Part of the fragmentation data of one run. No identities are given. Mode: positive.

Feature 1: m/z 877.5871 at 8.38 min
877.5861 100
310.2838 1
309.2791 1

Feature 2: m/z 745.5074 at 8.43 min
745.5074 100
310.2821 1

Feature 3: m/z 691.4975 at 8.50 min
691.4966 100
309.2802 2
307.2637 2
689.4680 1
308.2635 1
688.4651 1
401.2960 1
689.9492 1
688.9363 1

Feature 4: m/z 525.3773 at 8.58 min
525.3741 100
523.3604 15
128.9525 7
523.5981 7
523.8333 6
354.0748 6

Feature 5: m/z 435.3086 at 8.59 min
435.3085 100
80.9478 10

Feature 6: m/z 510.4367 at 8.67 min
283.2644 100
256.2609 92
147.0993 33
257.2665 20
467.4200 20
103.0761 18

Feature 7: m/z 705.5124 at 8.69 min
705.5122 100
702.9249 1

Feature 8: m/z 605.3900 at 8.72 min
605.3849 100
311.2957 13

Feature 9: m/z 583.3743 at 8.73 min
583.3734 100
311.2929 7
558.0184 6
312.3011 2

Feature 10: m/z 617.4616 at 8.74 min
617.4587 100
540.0063 89
477.9901 32
558.0186 27
455.9885 21
393.9697 21
475.9954 17
413.9769 13
331.9530 11
415.9751 9
289.9418 7
351.9628 6
269.9400 5
373.9637 4
353.9551 4
125.9915 4
290.9275 4
457.9798 4
541.0004 4
291.9388 3
311.9464 3
329.9565 3

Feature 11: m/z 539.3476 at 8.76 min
539.3475 100
311.2953 16
256.2632 6
312.2971 4
282.2776 3
283.2651 2
97.1014 1
284.2731 1
537.3526 1

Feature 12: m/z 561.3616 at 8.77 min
561.3612 100
311.2934 10
559.1241 9
559.5229 5

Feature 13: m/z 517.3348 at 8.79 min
517.3340 100
311.2951 13
184.8897 2
312.3027 2
89.0609 2
515.3658 1

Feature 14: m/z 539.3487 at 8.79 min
539.3488 100
311.2932 21
256.2632 17
283.2696 16
284.2940 11
282.2780 9
223.0636 7
312.2910 6

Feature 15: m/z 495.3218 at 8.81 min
495.3204 100
311.2916 12
312.3015 6
493.2313 5
493.3267 4
199.0886 4

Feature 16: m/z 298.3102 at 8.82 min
298.3104 100
102.0908 12
130.1265 4

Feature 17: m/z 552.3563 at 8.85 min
552.3552 100
550.6281 16
337.3126 4
184.8886 2
132.9867 2

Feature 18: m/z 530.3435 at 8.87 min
530.3428 100
337.3103 7
184.8877 3
80.9480 3
354.0755 3

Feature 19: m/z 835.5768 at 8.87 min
835.5756 100
833.5631 2
311.2943 1
312.2979 1

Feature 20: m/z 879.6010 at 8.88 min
879.6041 100
307.2592 6
311.2999 4

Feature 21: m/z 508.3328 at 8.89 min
508.3287 100
256.2660 12
283.2654 9
89.0593 4

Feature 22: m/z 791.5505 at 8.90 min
791.5498 100
789.5319 5

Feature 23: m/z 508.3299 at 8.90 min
508.3339 100
283.2614 95
256.2640 55
184.8864 21
284.8127 21

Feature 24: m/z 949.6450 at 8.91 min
949.6458 100
791.5533 2
338.3208 1
792.5551 1
337.3091 1

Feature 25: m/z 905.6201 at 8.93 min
905.6188 100
337.3102 1
747.5229 1
338.3144 1
284.8138 1

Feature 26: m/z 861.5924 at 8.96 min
861.5921 100
140.0673 1
338.3154 1

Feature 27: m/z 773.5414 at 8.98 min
773.5397 100
338.3167 1
307.2605 1
633.1545 1

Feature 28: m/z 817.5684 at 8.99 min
817.5657 100
816.5126 1

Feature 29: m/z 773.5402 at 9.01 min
773.5424 100
308.2650 2
134.0855 1
686.4542 1
337.3085 1
307.2598 1
338.3104 1

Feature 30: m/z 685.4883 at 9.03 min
685.4881 100
307.2610 1
375.2000 1

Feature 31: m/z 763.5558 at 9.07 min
763.5576 100
307.2641 3

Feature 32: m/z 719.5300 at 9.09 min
719.5301 100
717.4140 1
307.2633 1
252.1290 1
569.3187 1

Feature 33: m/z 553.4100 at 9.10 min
553.4082 100
550.6363 39
551.6344 19
551.4051 5
227.2034 4

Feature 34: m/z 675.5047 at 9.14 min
675.5059 100
89.0619 2
673.4861 2
342.7805 2
140.0674 2
284.8145 2

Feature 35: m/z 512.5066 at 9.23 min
256.2645 100
283.2645 95
512.5067 76
284.2674 24
257.2688 22
228.2337 12
274.2766 8
311.2940 4
102.0906 4

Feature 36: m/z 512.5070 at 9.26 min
256.2650 100
283.2655 99
512.5077 86
257.2686 20
284.2679 16
274.2776 9
311.2935 7
228.2351 5
102.0919 4

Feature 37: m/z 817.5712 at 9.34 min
817.5707 100
284.8080 1
307.2652 1
342.7810 1
199.1661 1

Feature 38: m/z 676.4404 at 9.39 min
676.4427 100
227.2027 11
307.2708 9
285.8187 7
80.9463 6
393.3092 6

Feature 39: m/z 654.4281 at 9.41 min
654.4285 100
227.2023 22
184.8918 4
283.2657 3
190.9050 3
228.2018 3
109.1019 2

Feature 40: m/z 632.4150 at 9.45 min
632.4161 100
227.2020 11
228.2067 2
184.8903 2

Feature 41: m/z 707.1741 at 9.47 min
707.1737 100
357.0707 4
223.0648 4
356.0710 4
355.0748 3
73.0476 2
283.0537 2
225.0629 2
149.0443 2
431.0953 2
268.9987 2
285.0122 2
299.0634 1
224.0664 1
287.0089 1
281.0528 1
610.9092 1
358.0694 1
284.8233 1
268.0092 1
372.1006 1
373.1079 1

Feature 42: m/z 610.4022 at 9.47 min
610.4016 100
227.2020 9
228.2057 3
109.1039 1
223.0714 1
283.2725 1
139.0776 1
510.3272 1
162.9084 1
95.0894 1
285.8012 1

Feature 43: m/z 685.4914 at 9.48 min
685.4932 100
355.0737 38
341.0219 12
371.1063 11
223.0662 11
359.0345 11
299.0646 11
285.0095 10
429.0955 8
356.0736 8
267.0042 7
281.0559 7
360.0328 6
149.0438 6
225.0579 6
343.0110 6
430.0907 5
361.0330 5
357.0713 5
73.0470 4
284.8164 4
190.8999 3

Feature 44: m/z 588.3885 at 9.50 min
588.3885 100
227.2024 12
558.0251 2
228.2044 2
586.0400 1

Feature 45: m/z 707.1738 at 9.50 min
707.1736 100
307.2617 10
357.0685 7
284.8109 6
588.8890 5
356.0757 5
355.0749 4
190.9042 4
301.0621 4
371.1656 3
373.0960 3
343.0210 3
339.3280 3
588.3867 3
359.0355 3
361.0299 3

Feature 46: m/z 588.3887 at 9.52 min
588.3881 100
227.2005 7
558.0176 5
377.2220 2
228.2048 2
284.8175 1
559.0249 1
140.0687 1
346.7874 1

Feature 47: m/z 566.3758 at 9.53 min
566.3748 100
227.2028 7
228.2045 1
284.2942 1
311.3023 1
310.3110 1
312.3250 1
285.2947 1
282.2810 1

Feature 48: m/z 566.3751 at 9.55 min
566.3755 100
227.2019 9
284.2952 2
310.3148 2
311.2978 1
283.2628 1
312.3028 1
282.2799 1
284.8165 1
158.9634 1

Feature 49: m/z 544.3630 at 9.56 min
544.3611 100
227.2020 8
228.2081 1
541.5475 1
528.4805 1

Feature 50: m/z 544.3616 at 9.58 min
544.3607 100
227.2021 5
228.2064 1
312.3049 1
541.5486 1
311.2981 1
285.2978 1
541.3527 1
190.8991 1
309.1897 1
71.0877 1

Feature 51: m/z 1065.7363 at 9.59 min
1065.7334 100
227.2038 4
228.2052 2
140.0687 2

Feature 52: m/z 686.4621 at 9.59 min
686.4604 100
537.8353 17
537.3377 14
307.2677 10
284.8116 9
538.3432 9
355.0811 9
190.9040 6
354.0818 6
372.1071 5
371.1080 5

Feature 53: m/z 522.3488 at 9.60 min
522.3480 100
227.2016 10
519.8385 6
519.3370 4
228.2072 3
277.1031 2
184.8890 2
190.9008 2

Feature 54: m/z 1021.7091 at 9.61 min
1021.7081 100
227.2021 2
228.2056 2

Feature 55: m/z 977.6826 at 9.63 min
977.6816 100
227.2013 2
228.2043 1

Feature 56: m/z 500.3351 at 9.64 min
500.3342 100
227.2032 26
284.8168 19
184.8891 13
497.8314 12
228.2103 12
162.9080 10
321.1289 7

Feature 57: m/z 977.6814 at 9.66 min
977.6823 100
227.2023 3
228.2043 1
284.8186 1
973.7208 1

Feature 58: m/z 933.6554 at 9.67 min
933.6553 100
227.2020 2
228.2043 1

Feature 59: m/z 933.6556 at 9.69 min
933.6553 100
227.2020 2
228.2055 1

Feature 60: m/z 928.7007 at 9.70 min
227.2014 100
228.2053 17
928.6974 11
271.2266 4

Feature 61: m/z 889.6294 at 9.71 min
889.6288 100
227.2024 2
228.2060 1

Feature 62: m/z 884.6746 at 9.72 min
227.2019 100
228.2053 18
884.6761 13

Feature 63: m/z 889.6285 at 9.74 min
889.6287 100
227.2006 2
228.2062 1

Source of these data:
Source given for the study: Marine Sediment
Acquired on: impact
Sample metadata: extract: 50% methanol; material: marine reef sediment; method: C18 RP-UHPLC, positive mode, Bruker maXis Impact
Data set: SEED Sediment Samples Dec 2018
